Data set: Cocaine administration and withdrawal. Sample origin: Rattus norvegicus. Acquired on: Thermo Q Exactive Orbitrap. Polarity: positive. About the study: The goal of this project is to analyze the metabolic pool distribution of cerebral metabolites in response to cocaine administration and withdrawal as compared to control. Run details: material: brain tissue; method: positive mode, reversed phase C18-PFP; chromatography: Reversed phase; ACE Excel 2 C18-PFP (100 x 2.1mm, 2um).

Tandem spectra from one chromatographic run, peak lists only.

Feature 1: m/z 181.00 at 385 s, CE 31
133.08  47
134.13  83
135.16  23
148.99  100
152.07  5
162.04  6
163.04  9

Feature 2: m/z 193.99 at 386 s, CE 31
146.98  17
148.09  4
148.99  40
161.89  100
164.98  8
175.07  9
176.13  4
179.96  6

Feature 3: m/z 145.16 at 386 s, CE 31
85.13  20
99.10  25
101.01  5
101.98  5
127.01  100

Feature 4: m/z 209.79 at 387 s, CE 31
139.08  6
163.00  9
163.99  6
167.11  5
177.88  100
191.04  4

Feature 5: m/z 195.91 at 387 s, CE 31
164.05  100

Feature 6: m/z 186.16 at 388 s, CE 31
95.13  5
104.14  4
110.06  90
111.16  10
120.04  5
123.20  7
125.18  7
126.09  15
129.11  5
131.10  4
138.18  5
139.13  22
140.10  15
141.05  13
142.08  5
142.99  23
144.21  5
149.19  8
151.06  5
153.08  8
153.94  26
154.99  9
157.05  27
158.02  14
159.05  6
167.03  100
168.12  41
169.02  56
170.04  42

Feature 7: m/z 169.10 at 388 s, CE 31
107.11  6
109.20  5
123.15  20
136.02  5
136.96  81
140.09  5
141.12  43
150.26  27
151.11  100
152.13  6

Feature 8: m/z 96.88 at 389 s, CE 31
55.19  11
64.08  5
67.16  5
69.12  56
78.17  8
79.03  100
96.58  11

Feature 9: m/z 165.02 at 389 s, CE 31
118.02  5
132.02  19
133.02  100
133.99  11

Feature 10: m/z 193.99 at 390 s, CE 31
146.99  10
149.00  26
161.88  100
164.99  5
175.05  7
176.04  5
179.81  6

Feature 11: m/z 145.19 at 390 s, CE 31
85.19  15
99.08  28
101.02  6
102.04  7
127.01  100

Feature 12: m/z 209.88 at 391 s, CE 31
163.07  4
164.03  7
177.89  100

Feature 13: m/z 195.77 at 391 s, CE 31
164.07  100

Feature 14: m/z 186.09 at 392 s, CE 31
95.06  6
104.13  7
110.09  79
111.18  9
120.07  9
123.16  9
125.01  6
126.19  12
129.10  5
138.14  6
139.07  20
140.09  9
141.03  12
142.09  5
143.10  22
149.11  10
151.05  4
153.04  10
153.96  21
155.06  6
157.09  27
158.10  7
159.07  7
167.06  100
168.09  48
168.99  55
169.99  61

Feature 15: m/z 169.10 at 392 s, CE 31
107.12  7
123.11  18
136.18  5
136.97  71
140.11  5
141.13  44
150.23  18
151.08  100
152.17  6

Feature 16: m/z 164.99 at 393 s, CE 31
132.03  17
133.02  100
133.95  10

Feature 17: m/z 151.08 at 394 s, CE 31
93.19  10
107.10  100
109.13  23
121.08  8
122.11  16
123.19  62
131.36  8
132.11  35
133.02  97

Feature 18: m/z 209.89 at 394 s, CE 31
162.99  4
164.06  6
177.98  100

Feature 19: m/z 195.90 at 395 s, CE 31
163.96  100

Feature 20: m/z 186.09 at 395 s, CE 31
95.14  9
104.13  7
110.12  68
111.15  7
120.04  10
123.20  12
125.05  4
126.16  9
138.10  4
139.18  22
140.12  10
141.05  10
142.00  4
143.03  18
144.02  6
149.09  8
151.12  7
153.09  9
154.05  10
155.06  5
157.10  23
158.15  6
159.12  6
167.06  100
168.15  37
169.05  67
169.99  68

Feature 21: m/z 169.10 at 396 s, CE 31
107.11  8
109.06  5
123.11  16
136.93  53
140.34  5
141.12  42
148.94  5
150.26  20
151.12  100
152.16  6

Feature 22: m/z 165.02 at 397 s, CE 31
118.03  5
132.01  21
133.03  100
133.96  12

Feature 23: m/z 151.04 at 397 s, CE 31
93.18  8
107.10  77
109.19  19
121.00  7
122.08  14
123.09  48
131.24  7
132.00  39
132.99  100

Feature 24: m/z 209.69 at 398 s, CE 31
163.06  9
163.99  6
167.08  5
177.88  100

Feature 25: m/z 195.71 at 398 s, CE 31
163.96  100

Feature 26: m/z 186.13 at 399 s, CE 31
77.14  6
83.20  4
95.14  8
104.07  9
110.07  77
111.18  9
120.05  10
123.22  20
125.14  5
126.09  10
127.10  5
138.38  6
139.15  20
140.12  9
141.12  9
142.25  4
143.03  27
149.16  13
151.14  13
153.03  10
153.97  15
155.03  5
157.07  30
158.11  8
159.15  5
167.09  100
168.20  41
169.07  98
170.06  95

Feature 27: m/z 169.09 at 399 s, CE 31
107.11  8
109.18  4
123.14  17
137.02  36
140.24  5
141.14  41
149.01  4
150.24  17
151.06  100
152.17  5

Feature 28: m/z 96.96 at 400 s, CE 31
55.21  7
69.09  13
79.07  100

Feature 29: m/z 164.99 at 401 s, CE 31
117.99  5
132.01  22
133.00  100
134.05  12

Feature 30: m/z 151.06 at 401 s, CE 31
93.17  6
107.13  56
109.14  14
122.08  10
123.09  31
131.97  51
133.00  100

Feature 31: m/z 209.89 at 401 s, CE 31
163.09  4
164.01  5
177.94  100

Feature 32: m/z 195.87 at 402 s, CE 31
163.96  100

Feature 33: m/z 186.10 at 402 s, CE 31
76.98  5
95.13  7
104.06  8
110.16  61
111.18  6
120.12  14
123.09  18
125.25  4
126.17  10
139.10  17
140.08  10
141.04  6
143.01  21
149.16  11
150.21  4
151.15  12
153.07  10
153.99  10
155.10  5
157.03  21
158.11  6
159.04  4
167.09  100
168.17  37
169.07  89
170.01  87

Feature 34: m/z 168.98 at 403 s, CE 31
107.21  6
123.13  16
136.99  24
140.26  7
141.13  42
150.22  18
151.11  100

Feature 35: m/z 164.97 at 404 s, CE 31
117.97  13
132.01  53
132.99  100
133.98  31
146.96  8

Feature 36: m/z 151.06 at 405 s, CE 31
93.08  5
107.14  56
109.20  11
122.06  6
123.17  26
131.92  62
132.98  100

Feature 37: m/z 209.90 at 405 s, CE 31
164.00  6
177.92  100

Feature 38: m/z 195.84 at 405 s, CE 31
163.92  100

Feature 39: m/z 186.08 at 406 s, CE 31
77.13  6
95.03  11
104.12  10
110.09  49
111.14  7
120.10  12
123.09  15
126.07  5
138.38  6
139.13  13
140.13  6
142.89  24
149.19  6
151.11  9
153.03  7
154.07  4
157.06  18
158.05  7
167.03  74
168.28  35
169.09  66
169.98  100

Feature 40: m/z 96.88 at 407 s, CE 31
55.06  5
69.25  6
79.03  100
